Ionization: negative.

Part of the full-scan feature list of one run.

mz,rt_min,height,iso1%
112.985,7.09,6.1e0,-
826.562,7.09,5.1e0,-
143.900,7.12,1.8e1,-
327.223,7.12,1.2e1,-
145.899,7.12,1.1e1,-
1016.327,7.12,1.1e1,-
100.934,7.14,1.0e1,-
186.937,7.16,4.1e0,-
174.861,7.18,1.3e1,-
300.788,7.18,7.1e0,-
102.947,7.21,1.6e1,-
598.277,7.21,1.5e1,-
202.897,7.21,1.1e1,-
800.540,7.21,8.1e0,-
216.826,7.21,6.1e0,-
256.818,7.21,5.1e0,-
627.675,7.21,3.0e0,-
801.554,7.24,7.1e0,-
118.927,7.26,7.1e0,-
218.827,7.26,7.0e0,-
262.815,7.26,6.1e0,-
140.902,7.28,1.5e1,-
190.888,7.28,1.2e1,-
274.803,7.28,3.0e0,-
302.787,7.29,1.6e1,-
178.847,7.29,1.3e1,-
219.837,7.29,9.1e0,-
134.893,7.29,5.1e0,-
100.936,7.31,1.3e1,-
102.932,7.33,6.5e0,-
246.940,7.35,1.4e1,-
270.860,7.36,1.4e1,-
246.863,7.40,9.0e0,-
103.921,7.40,7.1e0,-
192.890,7.41,5.1e0,-
140.899,7.45,1.7e1,-
458.151,7.45,1.5e1,-
118.929,7.46,8.1e0,-
307.858,7.46,4.1e0,-
178.889,7.46,3.0e0,-
137.007,7.48,9.9e0,-
974.302,7.48,6.1e0,-
305.781,7.52,1.0e1,-
100.931,7.52,9.1e0,-
202.896,7.52,9.1e0,-
308.781,7.52,8.6e0,-
217.834,7.52,6.1e0,-
260.813,7.52,5.1e0,-
405.700,7.52,4.1e0,-
148.903,7.53,1.1e1,-
188.892,7.53,7.1e0,-
316.866,7.55,5.1e0,-
112.985,7.58,7.1e0,-
174.868,7.60,1.2e1,-
137.009,7.60,1.0e1,-
250.943,7.62,1.4e1,-
418.778,7.62,5.4e0,-
136.892,7.63,5.1e0,-
117.930,7.65,1.3e1,-
104.932,7.65,6.1e0,-
800.533,7.67,6.1e0,-
166.895,7.69,5.1e0,-
143.897,7.72,1.6e1,-
145.903,7.74,1.2e1,-
146.941,7.74,1.0e1,-
102.943,7.75,1.5e1,-
184.890,7.75,7.1e0,-
301.785,7.75,6.4e0,-
255.826,7.75,3.0e0,-
190.888,7.79,1.2e1,-
101.964,7.79,7.3e0,-
248.940,7.80,9.1e0,-
319.761,7.82,5.8e0,-
307.791,7.84,9.1e0,-
202.895,7.84,7.1e0,-
148.901,7.86,1.1e1,-
261.816,7.86,7.1e0,-
200.897,7.87,1.7e1,-
567.215,7.87,1.0e1,-
103.923,7.91,7.1e0,-
101.971,7.91,4.1e0,-
200.893,7.96,1.4e1,-
242.868,7.96,8.1e0,-
117.933,7.97,1.1e1,-
304.786,7.97,1.0e1,-
247.940,7.97,7.1e0,-
188.887,8.01,7.1e0,-
215.835,8.01,6.1e0,-
184.890,8.03,8.0e0,-
140.900,8.04,1.8e1,-
145.898,8.04,1.2e1,-
256.817,8.06,1.0e1,-
216.827,8.06,6.1e0,-
114.937,8.06,5.1e0,-
102.949,8.08,1.4e1,-
496.729,8.09,7.1e0,-
112.986,8.09,6.4e0,-
175.871,8.09,6.1e0,-
240.862,8.11,8.1e0,-
134.893,8.11,7.1e0,-
320.772,8.11,5.1e0,-
183.016,8.13,6.1e0,-
137.009,8.16,1.2e1,-
190.891,8.16,6.1e0,-
448.737,8.16,5.1e0,-
429.808,8.18,6.1e0,-
200.889,8.20,1.7e1,-
248.937,8.20,1.0e1,-
158.943,8.20,6.1e0,-
401.810,8.21,8.2e0,-
186.887,8.21,8.0e0,-
114.938,8.21,5.1e0,-
174.864,8.23,1.5e1,-
190.886,8.25,8.1e0,-
146.937,8.25,7.1e0,-
302.789,8.26,1.3e1,-
262.818,8.28,9.1e0,-
176.846,8.30,1.1e1,-
136.902,8.30,7.1e0,-
800.523,8.30,6.1e0,-
112.982,8.30,5.1e0,-
246.933,8.33,1.1e1,-
117.926,8.35,1.1e1,-
247.939,8.38,8.1e0,-
173.882,8.38,7.1e0,-
100.934,8.40,1.8e1,-
202.890,8.40,1.1e1,-
101.967,8.40,1.0e1,-
118.929,8.40,7.1e0,-
134.901,8.40,6.1e0,-
103.922,8.40,6.0e0,-
240.864,8.42,1.1e1,-
169.876,8.42,5.1e0,-
296.795,8.42,3.2e0,-
148.900,8.43,1.2e1,-
182.857,8.45,5.1e0,-
148.904,8.47,9.4e0,-
187.887,8.47,5.2e0,-
401.810,8.48,1.0e1,-
190.889,8.48,9.1e0,-
136.888,8.48,5.1e0,-
303.800,8.50,1.0e1,-
154.947,8.50,5.1e0,-
302.787,8.52,1.1e1,-
259.820,8.52,1.0e1,-
260.816,8.55,7.4e0,-
176.853,8.57,1.4e1,-
134.901,8.57,5.1e0,-
244.862,8.59,1.2e1,-
140.901,8.60,1.7e1,-
112.987,8.60,8.1e0,-
224.860,8.60,3.0e0,-
174.865,8.62,1.6e1,-
181.893,8.62,5.1e0,-
136.891,8.65,6.8e0,-
308.785,8.67,7.5e0,-
101.969,8.69,7.1e0,-
300.785,8.69,6.1e0,-
146.936,8.71,8.8e0,-
187.883,8.71,7.2e0,-
186.929,8.71,4.1e0,-
174.861,8.72,1.2e1,-
177.865,8.72,3.8e0,-
178.842,8.77,1.6e1,-
137.009,8.79,9.1e0,-
248.866,8.84,5.2e0,-
174.867,8.86,1.7e1,-
310.789,8.86,6.1e0,-
117.929,8.88,1.3e1,-
145.897,8.88,1.0e1,-
303.784,8.89,5.1e0,-
819.507,8.89,3.0e0,-
383.792,8.91,3.0e0,-
104.928,8.94,4.1e0,-
140.898,8.96,1.4e1,-
134.893,8.96,5.3e0,-
166.890,8.96,4.1e0,-
142.898,8.98,1.3e1,-
270.860,8.99,8.9e0,-
189.851,8.99,4.1e0,-
123.970,9.01,3.0e0,-
632.995,9.03,1.2e1,-
246.937,9.03,9.1e0,-
114.935,9.03,6.8e0,-
308.782,9.03,6.1e0,-
137.013,9.05,9.1e0,-
262.829,9.05,8.1e0,-
146.935,9.06,9.7e0,-
144.879,9.08,1.3e1,-
102.935,9.10,7.4e0,-
586.034,9.10,4.1e0,-
780.930,9.11,8.9e0,-
340.851,9.13,6.1e0,-
103.921,9.13,3.0e0,-
145.897,9.15,9.1e0,-
202.897,9.15,9.1e0,-
368.985,9.15,7.1e0,-
633.018,9.16,1.1e1,-
636.020,9.16,7.8e0,-
525.037,9.16,5.1e0,-
318.750,9.20,8.1e0,-
101.968,9.20,7.8e0,-
190.889,9.20,7.1e0,-
117.930,9.22,1.4e1,-
221.152,9.22,1.0e1,-
215.166,9.22,7.1e0,-
146.934,9.22,7.1e0,-
189.887,9.22,4.1e0,-
178.854,9.23,1.3e1,-
169.880,9.23,6.1e0,-
137.013,9.25,9.1e0,-
304.780,9.27,4.9e0,-
274.796,9.27,4.1e0,-
306.793,9.30,1.4e1,-
158.944,9.30,3.0e0,-
143.899,9.32,1.7e1,-
368.981,9.32,1.5e1,-
148.897,9.32,9.1e0,-
102.942,9.33,1.2e1,-
117.928,9.37,1.3e1,-
137.006,9.37,9.9e0,-
496.721,9.37,6.1e0,-
199.849,9.37,5.1e0,-
182.860,9.37,5.1e0,-
314.769,9.37,4.1e0,-
136.891,9.39,7.8e0,-
182.902,9.39,3.0e0,-
260.821,9.40,9.1e0,-
201.891,9.40,7.1e0,-
218.827,9.40,5.1e0,-
174.863,9.44,1.2e1,-
176.902,9.44,5.1e0,-
186.938,9.44,4.1e0,-
169.874,9.44,4.1e0,-
344.866,9.47,8.1e0,-
112.989,9.49,1.0e1,-
340.864,9.49,5.1e0,-
270.869,9.50,7.1e0,-
457.796,9.54,6.1e0,-
246.860,9.54,5.1e0,-
102.949,9.56,1.4e1,-
148.903,9.56,1.1e1,-
318.753,9.56,7.1e0,-
368.977,9.57,1.7e1,-
134.894,9.57,9.1e0,-
118.941,9.59,4.5e0,-
140.901,9.61,1.7e1,-
262.813,9.61,9.5e0,-
265.147,9.67,5.1e0,-
101.968,9.71,7.1e0,-
543.755,9.71,3.0e0,-
145.895,9.73,1.0e1,-
250.944,9.73,9.1e0,-
145.900,9.74,1.1e1,-
102.953,9.74,1.1e1,-
168.987,9.74,1.0e1,-
306.794,9.74,8.1e0,-
307.772,9.74,5.1e0,-
299.782,9.74,4.1e0,-
117.932,9.76,1.4e1,-
118.928,9.76,9.1e0,-
240.861,9.76,9.1e0,-
103.921,9.78,9.1e0,-
243.824,9.78,9.1e0,-
112.988,9.79,1.1e1,-
368.977,9.81,1.2e1,-
102.931,9.81,6.6e0,-
305.789,9.83,7.1e0,-
125.924,9.83,5.1e0,-
180.838,9.84,6.6e0,-
178.847,9.86,1.8e1,-
529.729,9.86,4.1e0,-
358.740,9.86,4.1e0,-
319.741,9.86,3.0e0,-
143.900,9.88,1.4e1,-
248.943,9.88,7.1e0,-
134.897,9.91,9.1e0,-
201.893,9.93,7.1e0,-
104.934,9.93,4.1e0,-
142.892,9.95,1.3e1,-
344.860,9.95,1.2e1,-
102.938,9.95,1.1e1,-
148.901,9.96,1.2e1,-
117.928,9.98,1.8e1,-
136.892,9.98,1.1e1,-
401.812,9.98,9.1e0,-
250.940,9.98,7.1e0,-
176.851,10.00,1.5e1,-
154.946,10.00,5.1e0,-
204.891,10.00,4.1e0,-
101.967,10.01,7.5e0,-
214.830,10.01,5.0e0,-
102.951,10.05,1.3e1,-
190.892,10.05,7.1e0,-
145.900,10.07,1.2e1,-
101.938,10.07,3.0e0,-
247.824,10.08,3.0e0,-
142.904,10.12,1.0e1,-
429.808,10.12,5.8e0,-
174.860,10.18,1.2e1,-
136.893,10.18,6.1e0,-
182.871,10.20,7.1e0,-
103.921,10.22,8.1e0,-
496.726,10.22,5.3e0,-
240.860,10.24,6.1e0,-
102.967,10.24,3.0e0,-
258.816,10.25,7.8e0,-
140.899,10.27,1.2e1,-
474.270,10.27,8.1e0,-
305.790,10.27,4.1e0,-
176.854,10.29,1.7e1,-
143.899,10.29,1.4e1,-
232.921,10.29,3.0e0,-
117.931,10.30,1.2e1,-
148.904,10.30,1.0e1,-
176.896,10.30,5.3e0,-
344.866,10.32,5.8e0,-
340.856,10.34,6.1e0,-
248.871,10.34,4.1e0,-
146.935,10.35,9.1e0,-
249.152,10.37,7.1e0,-
344.861,10.41,1.1e1,-
174.866,10.42,1.3e1,-
102.941,10.44,1.4e1,-
140.904,10.44,1.2e1,-
148.899,10.46,9.6e0,-
134.897,10.46,8.1e0,-
201.895,10.46,6.1e0,-
114.937,10.47,6.1e0,-
145.899,10.51,8.1e0,-
291.194,10.54,1.1e1,-
143.898,10.58,1.6e1,-
148.903,10.58,1.0e1,-
137.009,10.59,8.1e0,-
102.935,10.59,6.1e0,-
118.928,10.61,1.2e1,-
112.987,10.61,1.1e1,-
270.857,10.61,8.9e0,-
117.931,10.63,1.5e1,-
299.791,10.64,4.1e0,-
178.841,10.68,1.2e1,-
103.921,10.68,5.1e0,-
223.839,10.69,3.0e0,-
117.926,10.71,1.4e1,-
100.932,10.75,1.8e1,-
134.894,10.78,8.3e0,-
146.899,10.80,1.6e1,-
102.952,10.80,1.1e1,-
339.203,10.81,6.1e0,-
248.947,10.81,5.1e0,-
118.926,10.85,1.0e1,-
178.849,10.86,1.4e1,-
177.853,10.88,3.0e0,-
262.819,10.90,9.1e0,-
145.903,10.90,7.7e0,-
169.874,10.92,7.1e0,-
134.897,10.93,9.5e0,-
101.932,10.93,7.1e0,-
143.897,10.95,1.5e1,-
174.862,10.98,1.3e1,-
140.901,11.00,1.2e1,-
339.212,11.00,1.1e1,-
202.896,11.05,1.0e1,-
188.885,11.05,5.1e0,-
321.767,11.05,3.0e0,-
260.820,11.07,7.1e0,-
429.809,11.07,6.1e0,-
174.867,11.09,1.8e1,-
112.989,11.09,1.1e1,-
114.936,11.10,1.0e1,-
201.895,11.10,8.1e0,-
261.814,11.10,4.1e0,-
143.897,11.12,1.6e1,-
264.822,11.14,5.1e0,-
485.291,11.15,1.3e1,-
134.895,11.15,1.1e1,-
137.010,11.17,1.0e1,-
564.330,11.19,1.6e1,-
504.317,11.20,1.0e1,-
102.936,11.22,1.2e1,-
163.892,11.22,4.2e0,-
117.931,11.24,1.2e1,-
145.898,11.26,1.3e1,-
218.829,11.26,1.0e1,-
125.929,11.27,7.1e0,-
171.880,11.29,6.1e0,-
112.986,11.31,1.2e1,-
154.946,11.31,5.1e0,-
114.935,11.32,8.1e0,-
176.852,11.34,1.1e1,-
144.921,11.36,1.1e1,-
449.259,11.36,8.1e0,-
190.888,11.36,8.1e0,-
246.858,11.39,1.2e1,-
270.870,11.39,8.1e0,-
305.788,11.39,5.1e0,-
199.851,11.41,5.7e0,-
142.888,11.43,1.7e1,-
485.278,11.44,1.1e1,-
101.969,11.44,6.1e0,-
